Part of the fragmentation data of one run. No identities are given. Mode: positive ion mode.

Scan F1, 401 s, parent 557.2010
Mass: 539.4291, 478.3679, 472.1951, 471.1868, 453.2042, 453.1850, 453.1581, 439.2557, 423.2314, 385.7034, 385.1490, 368.1401, 367.1446, 367.1322, 303.2216, 299.1304, 299.1104, 282.1004, 281.1157, 281.0988, 272.1770, 213.0751
I: 94, 111, 234, 423, 202, 569, 121, 84, 116, 75, 1000, 118, 688, 492, 87, 85, 480, 75, 147, 417, 76, 87

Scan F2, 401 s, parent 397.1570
Mass: 380.3622, 357.1903, 356.2061, 353.0921, 338.0816, 337.2017, 328.9533, 309.1840, 298.1649, 283.1443, 215.1618, 213.2177, 198.1501, 161.0949, 153.0212, 152.1416, 139.0645, 137.0959, 123.0134, 105.0691, 83.0884, 82.0306
I: 1000, 846, 423, 410, 320, 308, 308, 308, 320, 423, 410, 359, 628, 474, 590, 308, 423, 551, 359, 385, 500, 308

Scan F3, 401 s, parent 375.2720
Mass: 358.2123, 358.1906, 357.2041, 339.1919, 294.2372, 294.2209, 293.2236, 252.1843, 238.2168, 212.1525, 211.1555, 211.1431, 193.1494, 193.1335, 176.1236, 171.0906, 149.0932
I: 106, 44, 288, 68, 53, 125, 1000, 46, 83, 83, 77, 329, 79, 308, 41, 47, 44

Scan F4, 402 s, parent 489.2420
Mass: 480.2632, 480.2474, 468.2569, 460.7711, 460.7455, 460.2484, 443.1580, 443.1238, 430.2335, 396.3217, 392.2425, 385.6890, 376.0768, 367.1310, 364.0139, 308.2655, 302.7162, 270.1102, 266.1689, 260.1132, 221.8304, 115.0586
I: 382, 168, 189, 482, 367, 1000, 227, 173, 167, 367, 156, 183, 178, 173, 151, 178, 162, 162, 156, 167, 151, 227

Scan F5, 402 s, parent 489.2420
Mass: 480.2624, 480.2446, 460.7473, 460.2534, 460.2366, 408.2270, 403.1355, 389.1774, 375.3083, 367.1191, 361.1195, 356.2012, 341.1772, 322.2727, 319.0763, 265.1152, 237.0333, 177.1189, 176.1040, 160.0568, 114.0980, 111.0138
I: 615, 430, 1000, 692, 982, 433, 461, 346, 356, 375, 433, 279, 500, 317, 317, 279, 288, 346, 298, 288, 385, 461

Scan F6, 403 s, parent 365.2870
Mass: 329.2405, 319.1740, 296.1589, 291.1362, 284.2051, 284.1360, 254.2146, 247.1383, 237.1100, 205.1192, 191.1150, 166.0509, 155.1075, 112.1171, 112.1090, 107.9685, 100.1209, 100.1153, 93.0373, 83.0912, 83.0793, 67.0530
I: 131, 100, 89, 303, 231, 99, 119, 110, 283, 140, 93, 129, 430, 1000, 693, 95, 90, 169, 142, 91, 90, 87

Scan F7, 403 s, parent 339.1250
Mass: 321.2130, 321.1616, 301.3260, 299.0314, 265.1050, 253.0967, 237.1390, 235.1331, 216.1423, 213.1974, 210.9400, 210.1541, 210.1045, 209.1665, 207.1029, 199.0322, 191.0412, 182.0668, 156.1416, 149.0958, 122.0970, 107.0859
I: 596, 596, 596, 571, 714, 1000, 619, 643, 762, 810, 548, 548, 714, 738, 571, 571, 524, 714, 858, 548, 619, 524

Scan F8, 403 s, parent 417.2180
Mass: 381.1980, 375.1392, 357.2396, 357.2175, 339.1742, 336.2572, 334.8474, 321.0880, 318.0451, 307.2143, 303.1356, 279.2140, 266.1110, 252.0144, 243.2130, 229.2035, 224.1345, 159.0228, 132.1035, 112.1132, 90.0622, 69.0732
I: 698, 469, 641, 412, 515, 721, 343, 424, 320, 355, 412, 355, 435, 401, 332, 343, 1000, 652, 389, 458, 435, 332

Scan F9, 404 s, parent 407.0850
Mass: 390.2670, 381.1756, 377.1696, 365.8859, 344.2704, 331.2162, 325.0425, 325.0274, 273.1001, 244.0636, 242.9572, 235.1006, 223.1443, 207.0616, 198.9610, 197.1280, 184.1309, 159.1201, 156.1101, 156.1003, 149.0282, 119.0953
I: 182, 100, 82, 141, 82, 94, 153, 167, 91, 97, 1000, 97, 91, 194, 463, 173, 111, 100, 85, 249, 82, 111

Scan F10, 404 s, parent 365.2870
Mass: 365.2867, 348.2287, 325.1563, 291.1732, 277.1783, 251.1294, 251.0866, 236.8589, 235.1485, 235.1345, 207.0531, 201.1183, 189.0990, 156.1147, 155.1105, 113.1229, 113.1157, 112.1128, 101.0644, 100.1169, 100.1110, 83.0830
I: 85, 99, 147, 99, 90, 128, 109, 78, 96, 92, 83, 173, 99, 97, 672, 130, 88, 1000, 130, 117, 228, 109

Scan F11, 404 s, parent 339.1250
Mass: 322.2166, 299.1644, 295.2288, 283.2238, 277.0737, 274.0526, 258.1607, 257.1391, 245.1368, 237.1106, 237.0755, 235.1697, 233.8671, 180.1462, 180.1017, 172.9850, 154.9083, 154.0237, 146.1141, 141.0623, 126.0590, 119.0556
I: 442, 539, 519, 558, 500, 577, 673, 461, 731, 461, 481, 461, 577, 481, 442, 500, 461, 885, 577, 423, 1000, 673

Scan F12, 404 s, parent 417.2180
Mass: 417.2174, 399.3031, 377.1386, 376.1876, 368.3103, 357.2290, 346.3936, 334.8536, 331.1338, 321.2005, 289.2422, 276.2077, 254.1879, 243.1401, 233.0306, 222.1428, 182.1662, 160.9598, 150.0298, 137.0569, 111.1172, 95.0845
I: 1000, 379, 170, 320, 281, 248, 189, 353, 431, 163, 176, 248, 163, 222, 196, 209, 216, 320, 307, 203, 209, 163

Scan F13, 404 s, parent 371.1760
Mass: 355.1796, 354.2643, 339.1998, 337.2509, 331.2473, 331.2334, 323.9369, 311.2211, 311.1919, 290.1348, 285.1422, 267.2368, 264.0459, 253.1275, 249.2167, 242.1135, 230.0455, 228.1797, 218.0791, 208.1480, 203.1514, 137.0644
I: 52, 79, 54, 86, 228, 1000, 77, 75, 120, 52, 52, 60, 49, 52, 105, 49, 58, 99, 52, 49, 58, 52

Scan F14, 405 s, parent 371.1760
Mass: 354.1836, 332.0990, 331.2362, 325.1806, 318.1616, 290.1351, 258.2249, 249.0481, 244.1350, 180.0573, 114.0987
I: 42, 58, 1000, 60, 56, 63, 60, 49, 46, 82, 65

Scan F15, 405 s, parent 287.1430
Mass: 271.2282, 270.2203, 252.1805, 244.0822, 242.1920, 228.2488, 228.2297, 228.1874, 206.0984, 206.0450, 205.1632, 205.1039, 205.0948, 197.1359, 188.1440, 179.0899, 176.1049, 161.0985, 146.1018, 123.0602, 121.0232, 109.1062
I: 154, 689, 167, 173, 271, 185, 259, 191, 160, 160, 167, 1000, 488, 142, 228, 154, 148, 154, 148, 345, 160, 253

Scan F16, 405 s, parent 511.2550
Mass: 503.2629, 482.2647, 425.0699, 320.2306, 287.0901, 266.1129, 265.1095, 207.0565, 149.0213
I: 40, 84, 44, 45, 70, 122, 1000, 50, 248

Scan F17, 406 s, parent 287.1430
Mass: 287.1389, 270.2284, 270.2182, 257.2249, 242.2026, 228.2317, 206.1284, 205.0948, 193.0351, 176.1076, 169.1013, 169.0812, 160.8984, 160.0822, 145.1118, 144.1789, 144.0955, 123.0162, 114.0918, 110.0141, 74.0601, 59.0497
I: 158, 814, 240, 168, 458, 690, 126, 1000, 142, 132, 116, 110, 321, 126, 232, 179, 279, 132, 116, 216, 110, 110

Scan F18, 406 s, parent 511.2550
Mass: 287.0891, 266.1114, 265.1082, 207.0665, 149.0236
I: 90, 150, 1000, 265, 231

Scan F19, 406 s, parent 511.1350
Mass: 287.0965, 287.0847, 266.1122, 265.1072, 207.0658, 149.0240
I: 50, 46, 101, 1000, 159, 227

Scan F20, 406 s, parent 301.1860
Mass: 284.2402, 283.2108, 265.2018, 258.1996, 240.1994, 231.1503, 225.1628, 213.1617, 197.1295, 187.1170, 163.1229, 161.0958, 149.0958, 145.1043, 133.1033, 123.1165, 109.0976, 105.0719, 95.0841, 93.0739, 83.0909, 81.0702
I: 394, 204, 68, 67, 103, 77, 106, 93, 92, 69, 109, 156, 95, 69, 132, 1000, 86, 76, 115, 68, 89, 222

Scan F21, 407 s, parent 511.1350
Mass: 287.0877, 266.1104, 265.1071, 207.0652, 149.0235
I: 79, 105, 1000, 221, 256

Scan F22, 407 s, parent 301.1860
Mass: 284.2386, 283.2029, 259.1759, 259.1039, 255.2205, 240.1861, 231.1434, 213.1745, 213.1404, 173.1068, 161.1063, 161.0960, 145.1011, 143.0870, 131.0892, 123.1253, 123.1175, 109.1038, 105.0709, 95.0839, 93.0722, 81.0691
I: 255, 88, 51, 60, 63, 81, 84, 62, 53, 80, 58, 72, 67, 71, 65, 222, 1000, 131, 125, 84, 78, 113

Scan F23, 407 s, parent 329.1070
Mass: 320.2331, 311.1424, 300.1744, 289.1858, 283.1763, 283.1304, 269.1197, 261.1572, 261.1281, 259.1063, 247.1438, 247.1321, 247.1158, 218.1610, 184.1167, 178.0633, 175.0858, 169.0165, 151.0163, 149.0636, 124.0259, 95.0897
I: 263, 676, 326, 526, 337, 316, 263, 379, 495, 1000, 271, 624, 432, 400, 263, 295, 284, 253, 484, 295, 253, 547

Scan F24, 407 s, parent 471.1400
Mass: 266.1142, 265.1093, 207.0685, 207.0592, 189.0582, 161.0628, 150.0256, 149.0230
I: 69, 604, 326, 187, 86, 49, 55, 1000

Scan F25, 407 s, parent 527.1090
Mass: 521.8756, 493.0234, 464.1577, 458.1838, 446.6517, 445.7936, 437.0873, 435.3324, 414.1809, 410.2273, 336.2359, 299.0641, 265.1090, 265.1003, 235.1320, 224.1076, 183.0998, 177.1172, 172.1579, 167.1075, 164.1157, 149.0194
I: 96, 96, 91, 77, 91, 107, 110, 91, 178, 104, 80, 74, 1000, 352, 71, 77, 107, 77, 80, 77, 134, 115

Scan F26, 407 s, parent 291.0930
Mass: 195.0788, 185.0965, 174.0664, 173.0616, 145.0670, 105.0341, 77.0427
I: 42, 159, 49, 279, 43, 1000, 57

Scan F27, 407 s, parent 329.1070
Mass: 312.3029, 312.2673, 312.2084, 312.1739, 290.2008, 289.2161, 289.1434, 289.1068, 288.1893, 271.1333, 270.1183, 269.1820, 261.0871, 228.8963, 223.1082, 201.0789, 151.0819, 150.9735, 136.9372, 117.0130, 114.1012, 111.0898
I: 407, 732, 419, 616, 1000, 616, 698, 407, 384, 546, 488, 837, 419, 419, 349, 419, 512, 407, 337, 325, 337, 535

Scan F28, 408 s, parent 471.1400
Mass: 265.1080, 208.0690, 207.0643, 150.0323, 149.0239
I: 426, 63, 432, 79, 1000

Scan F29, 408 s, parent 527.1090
Mass: 487.0222, 478.2398, 456.2021, 451.0675, 445.2805, 398.1940, 383.1237, 371.1825, 336.1133, 336.0740, 317.2203, 299.0907, 266.1024, 265.1120, 265.0989, 237.1419, 220.1038, 210.0854, 207.0694, 199.0670, 149.0241, 139.0785
I: 86, 74, 120, 86, 180, 89, 115, 77, 74, 117, 74, 95, 162, 1000, 226, 74, 95, 72, 152, 103, 229, 126

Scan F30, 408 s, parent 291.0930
Mass: 186.1085, 185.0953, 173.0649, 173.0578, 111.0454, 106.0369, 105.0346, 77.0391
I: 40, 209, 103, 161, 43, 43, 1000, 47

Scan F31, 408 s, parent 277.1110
Mass: 249.1744, 249.1523, 231.1165, 205.0987, 204.9935, 201.0496, 195.9214, 186.0866, 169.0780, 160.0456, 151.0704, 151.0135, 150.9182, 149.0815, 147.1219, 133.9120, 132.9100, 124.0042, 115.0172, 108.9973, 103.0583, 91.0596
I: 83, 190, 136, 75, 227, 1000, 80, 83, 67, 93, 101, 203, 72, 77, 67, 72, 67, 125, 72, 69, 85, 173

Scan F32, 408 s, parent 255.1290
Mass: 213.1545, 195.1396, 167.1513, 167.1439, 151.1480, 149.1320, 139.0800, 139.0737, 137.0952, 135.1137, 135.0872, 133.1030, 125.0981, 123.1201, 123.0811, 111.0812, 109.1042, 109.0977, 107.0833, 96.0951, 95.0871, 91.0533
I: 203, 608, 137, 470, 298, 835, 233, 348, 244, 216, 560, 305, 554, 611, 149, 569, 1000, 589, 139, 240, 316, 148

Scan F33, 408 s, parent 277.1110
Mass: 263.1750, 260.2039, 249.1566, 236.0863, 235.0768, 221.1003, 201.0484, 199.0346, 193.0361, 180.0409, 169.0506, 152.0770, 148.0332, 134.1069, 133.9151, 133.1052, 133.0408, 131.9191, 119.0936, 108.0411, 107.0888, 79.0571
I: 204, 223, 249, 104, 149, 100, 1000, 178, 138, 104, 104, 100, 126, 130, 175, 112, 171, 112, 97, 145, 93, 123

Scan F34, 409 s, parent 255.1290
Mass: 227.1772, 195.1490, 195.1375, 167.1472, 167.1396, 151.1538, 151.1434, 149.1335, 139.0790, 137.0963, 135.0829, 133.1048, 125.0984, 123.1158, 119.0872, 111.0810, 109.1015, 107.0869, 105.0694, 95.0906, 95.0846, 93.0703
I: 76, 72, 186, 225, 119, 141, 136, 871, 380, 277, 257, 123, 204, 117, 141, 338, 1000, 390, 84, 86, 136, 135

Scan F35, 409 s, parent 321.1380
Mass: 306.0607, 304.1661, 303.2605, 281.1275, 264.1611, 238.1956, 225.0783, 222.8252, 198.0910, 179.0677, 167.1276, 167.1175, 166.0573, 157.0697, 151.0332, 141.0159, 134.9901, 131.0873, 125.0956, 112.0816, 93.0722, 60.0565
I: 585, 472, 755, 491, 491, 509, 717, 1000, 453, 453, 698, 736, 491, 868, 604, 905, 736, 472, 566, 566, 566, 679

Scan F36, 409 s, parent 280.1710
Mass: 265.1885, 255.1011, 250.1656, 238.1667, 236.1376, 223.1324, 221.1549, 205.0164, 202.0635, 202.0499, 201.0439, 197.0716, 193.1246, 179.1087, 174.0584, 173.0522, 172.0400, 159.0702, 153.0602, 153.0218, 137.0953, 121.0686
I: 132, 115, 161, 88, 93, 212, 131, 105, 322, 1000, 526, 146, 100, 120, 141, 98, 187, 86, 84, 165, 81, 153

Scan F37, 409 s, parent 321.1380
Mass: 309.2581, 303.2551, 303.1606, 279.1738, 279.1198, 275.1293, 264.9170, 263.0837, 258.1968, 248.1810, 247.0758, 239.1061, 230.2025, 221.1572, 216.0821, 210.1500, 171.0910, 164.8704, 157.0658, 153.9635, 150.0938, 141.0163
I: 402, 425, 345, 322, 540, 287, 621, 712, 621, 575, 345, 1000, 494, 529, 276, 356, 276, 345, 540, 276, 322, 299

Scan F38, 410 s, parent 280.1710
Mass: 250.1658, 237.1667, 236.1383, 223.1294, 221.1580, 209.1318, 203.0576, 202.0528, 201.0598, 201.0478, 199.1247, 184.1198, 182.1164, 179.0938, 174.0515, 160.1152, 147.1086, 141.0950, 134.9524, 123.0826, 97.0763, 95.0906
I: 165, 53, 67, 72, 108, 126, 58, 1000, 56, 402, 69, 66, 109, 53, 67, 73, 61, 80, 62, 106, 69, 90

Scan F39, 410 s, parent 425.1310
Mass: 408.2299, 385.2383, 381.1811, 367.1122, 366.1152, 365.1064, 291.1685, 269.0599, 255.1452, 247.0648, 210.1478, 202.1419, 201.1954, 183.0295, 170.1526, 159.0098, 141.1091, 126.0961, 112.1178, 112.1109, 100.1116, 85.0457
I: 508, 539, 539, 585, 1000, 461, 508, 508, 539, 508, 600, 631, 785, 461, 461, 400, 461, 569, 884, 956, 615, 600

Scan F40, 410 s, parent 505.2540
Mass: 265.1085, 207.0653, 149.0254
I: 1000, 543, 478

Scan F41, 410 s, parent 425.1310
Mass: 418.9969, 413.0132, 407.1966, 385.1622, 382.3310, 343.2100, 341.1542, 338.3387, 327.0730, 325.1300, 315.0293, 286.9236, 219.1696, 189.0725, 186.1050, 156.1013, 146.0706, 126.9999, 125.1018, 109.1065, 100.1113, 95.0898
I: 380, 329, 392, 417, 329, 506, 443, 544, 544, 380, 430, 455, 494, 519, 354, 329, 1000, 544, 620, 329, 316, 595

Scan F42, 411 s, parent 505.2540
Mass: 505.2558, 487.3648, 473.2535, 445.2803, 351.1521, 331.8453, 277.2359, 266.2198, 265.1098, 208.0715, 207.1038, 207.0667, 205.1096, 149.0275, 149.0182
I: 156, 46, 46, 62, 97, 42, 54, 51, 971, 55, 54, 1000, 41, 627, 186

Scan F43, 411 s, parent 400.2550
Mass: 382.2702, 359.2090, 359.1342, 319.1323, 302.1003, 297.1218, 292.2780, 271.1765, 271.1641, 269.0928, 247.1745, 243.1761, 243.1655, 214.1422, 210.1848, 207.0744, 201.1277, 187.1169, 185.1320, 179.0625, 159.0327, 109.0304
I: 382, 253, 672, 216, 315, 395, 228, 1000, 540, 284, 204, 878, 331, 191, 204, 364, 302, 187, 216, 271, 204, 210

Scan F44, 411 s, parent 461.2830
Mass: 443.3810, 443.2284, 420.1922, 418.1613, 395.2326, 381.0872, 380.1932, 363.1195, 346.1937, 334.2120, 330.1042, 325.6522, 310.0109, 303.1853, 259.1518, 237.0492, 219.1010, 212.2124, 212.0016, 128.0755, 117.0640, 96.0920
I: 259, 586, 491, 293, 259, 353, 457, 259, 293, 353, 267, 1000, 293, 362, 310, 241, 233, 379, 276, 396, 250, 448

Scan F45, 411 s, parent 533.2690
Mass: 525.7864, 504.7714, 504.7578, 504.3772, 504.2617, 487.2422, 439.2800, 421.2481, 405.1811, 365.2557, 363.2659, 357.2782, 325.2677, 322.1442, 273.1688, 230.0895, 224.1291, 207.0792, 181.0800, 179.0756, 163.1172, 114.0959
I: 437, 655, 506, 299, 1000, 345, 299, 345, 322, 517, 345, 299, 460, 333, 333, 299, 356, 322, 299, 356, 690, 621

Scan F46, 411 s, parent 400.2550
Mass: 400.2590, 382.2165, 359.1287, 318.2137, 318.1503, 313.1357, 300.1960, 294.8511, 271.1684, 243.1698, 216.0030, 215.1399, 211.1198, 207.1438, 205.0941, 203.1106, 200.0791, 188.1541, 173.1341, 164.0917, 117.0740, 115.1010
I: 356, 441, 210, 231, 371, 199, 382, 177, 1000, 210, 156, 253, 236, 242, 226, 161, 177, 344, 167, 279, 312, 188

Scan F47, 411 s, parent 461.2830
Mass: 458.8101, 443.2580, 439.3618, 416.1656, 390.0691, 375.2615, 360.8911, 347.1818, 332.2178, 299.2067, 295.1790, 281.1572, 281.1269, 266.1834, 254.1310, 247.0980, 246.1514, 209.1661, 208.2201, 208.0806, 191.0774, 180.1017
I: 322, 747, 425, 345, 529, 425, 322, 345, 747, 391, 598, 379, 310, 356, 333, 471, 322, 437, 414, 1000, 529, 310

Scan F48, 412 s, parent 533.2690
Mass: 525.2883, 524.7863, 524.2864, 504.7739, 504.2733, 502.7793, 475.9126, 475.1134, 475.0980, 446.1884, 420.7755, 346.0704, 332.2474, 327.2344, 289.1524, 266.1270, 265.1122, 264.2020, 261.1453, 210.1480, 157.1301, 150.0305
I: 364, 455, 939, 582, 1000, 364, 293, 692, 732, 313, 424, 283, 273, 414, 455, 414, 424, 990, 344, 465, 485, 354

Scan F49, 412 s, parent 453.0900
Mass: 266.1102, 265.1087, 230.0530, 229.0484, 208.0701, 207.0665, 189.0568, 171.0084, 149.0233
I: 62, 615, 57, 750, 70, 1000, 55, 120, 379

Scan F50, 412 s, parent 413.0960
Mass: 356.0858, 355.0820, 298.0428, 297.0392, 207.0658, 189.0545, 149.0234
I: 44, 357, 128, 1000, 151, 483, 656

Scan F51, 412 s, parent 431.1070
Mass: 355.0804, 297.0402, 265.1080, 208.0711, 207.0654, 189.0554, 150.0289, 149.0234
I: 183, 370, 251, 72, 930, 152, 55, 1000

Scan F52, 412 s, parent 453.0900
Mass: 266.1120, 265.1084, 230.0512, 229.0475, 208.0696, 207.0660, 171.0066, 149.0229
I: 84, 665, 74, 982, 68, 1000, 110, 320

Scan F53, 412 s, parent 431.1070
Mass: 355.0822, 297.0399, 265.1080, 208.0691, 207.0654, 189.0557, 150.0272, 149.0234
I: 221, 352, 265, 67, 962, 182, 51, 1000

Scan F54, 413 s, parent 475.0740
Mass: 418.0675, 417.0587, 373.0732, 359.0136, 269.0463, 269.0310, 266.1143, 265.1085, 251.0275, 230.0529, 229.0542, 229.0427, 211.0008, 171.0116, 163.0804, 114.0902
I: 184, 1000, 67, 123, 105, 61, 50, 181, 148, 63, 223, 242, 115, 82, 47, 40

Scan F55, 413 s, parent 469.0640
Mass: 469.0655, 466.2805, 429.0684, 409.1909, 387.2900, 387.2408, 353.0102, 298.9995, 295.1135, 279.2025, 266.1598, 265.1039, 239.1835, 217.9818, 210.1429, 207.0658, 204.9830, 189.0598, 157.1276, 149.0234, 117.0580, 116.0713
I: 817, 613, 441, 365, 425, 344, 462, 398, 301, 591, 387, 667, 333, 323, 355, 333, 312, 408, 355, 1000, 419, 344

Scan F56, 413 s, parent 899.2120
Mass: 899.2072, 881.2021, 470.0919, 469.0826, 411.0350, 352.9915
I: 1000, 6, 17, 137, 11, 7

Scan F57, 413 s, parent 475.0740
Mass: 418.0584, 417.0561, 373.0661, 359.0132, 359.0003, 269.0404, 265.1063, 251.0463, 251.0275, 230.0519, 229.0488, 210.9972, 207.0697, 184.1881, 171.0083
I: 197, 1000, 121, 191, 42, 167, 274, 50, 112, 57, 647, 87, 102, 62, 76

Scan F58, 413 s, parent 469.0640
Mass: 454.3509, 452.3295, 452.1468, 437.2025, 428.7524, 407.1927, 387.2962, 382.6518, 353.0004, 326.2965, 322.2246, 299.0287, 256.1093, 245.0445, 211.1020, 207.0685, 153.0214, 149.0193, 134.0685, 121.0335, 105.0794, 89.0632
I: 271, 271, 271, 297, 254, 246, 364, 246, 613, 297, 297, 449, 237, 347, 280, 1000, 263, 464, 280, 330, 305, 431

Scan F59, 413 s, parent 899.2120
Mass: 899.2076, 881.2061, 675.1406, 470.0966, 469.0797, 411.0373, 352.9922
I: 1000, 10, 6, 9, 113, 7, 7

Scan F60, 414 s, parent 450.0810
Mass: 411.0716, 411.0381, 393.0374, 368.9781, 368.9624, 355.0831, 354.0021, 352.9982, 297.0504, 297.0354, 266.1170, 265.1122, 216.1230, 208.0694, 207.0779, 207.0652, 204.9915, 204.9816, 151.0300, 150.0243, 149.0292, 149.0218
I: 137, 316, 225, 209, 100, 103, 151, 1000, 108, 152, 159, 205, 102, 176, 429, 835, 97, 124, 103, 148, 748, 848

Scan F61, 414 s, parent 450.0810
Mass: 411.0539, 411.0345, 396.2330, 393.0597, 391.3035, 390.1833, 369.1994, 357.0943, 357.0821, 354.0031, 353.0094, 352.9947, 351.2319, 297.0435, 265.1031, 219.0729, 208.0678, 207.0671, 150.0286, 149.0301, 149.0234, 67.0599
I: 385, 349, 168, 196, 106, 198, 136, 143, 153, 164, 301, 492, 125, 95, 134, 118, 141, 987, 141, 316, 1000, 97

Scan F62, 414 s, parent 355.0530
Mass: 338.2256, 298.0475, 297.0479, 297.0358, 279.0367, 273.1532, 267.1363, 267.1206, 255.8889, 254.8816, 254.8709, 251.0334, 239.1023, 229.0881, 225.1413, 223.1654, 171.0438, 167.9970, 165.0998, 150.0252, 149.0252, 143.9922
I: 61, 124, 953, 1000, 62, 72, 72, 69, 67, 104, 52, 69, 72, 57, 62, 64, 54, 64, 54, 67, 600, 65

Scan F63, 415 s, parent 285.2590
Mass: 241.2370, 240.2326, 183.1771
I: 119, 1000, 49

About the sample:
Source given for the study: cover crops
Preparation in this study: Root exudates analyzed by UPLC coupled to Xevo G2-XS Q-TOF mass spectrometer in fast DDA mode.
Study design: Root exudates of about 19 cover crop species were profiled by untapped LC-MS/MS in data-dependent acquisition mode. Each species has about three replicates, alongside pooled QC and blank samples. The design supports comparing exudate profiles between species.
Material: root exudate
Dataset: CoverCrop RootExudates LCMS/MS DDA
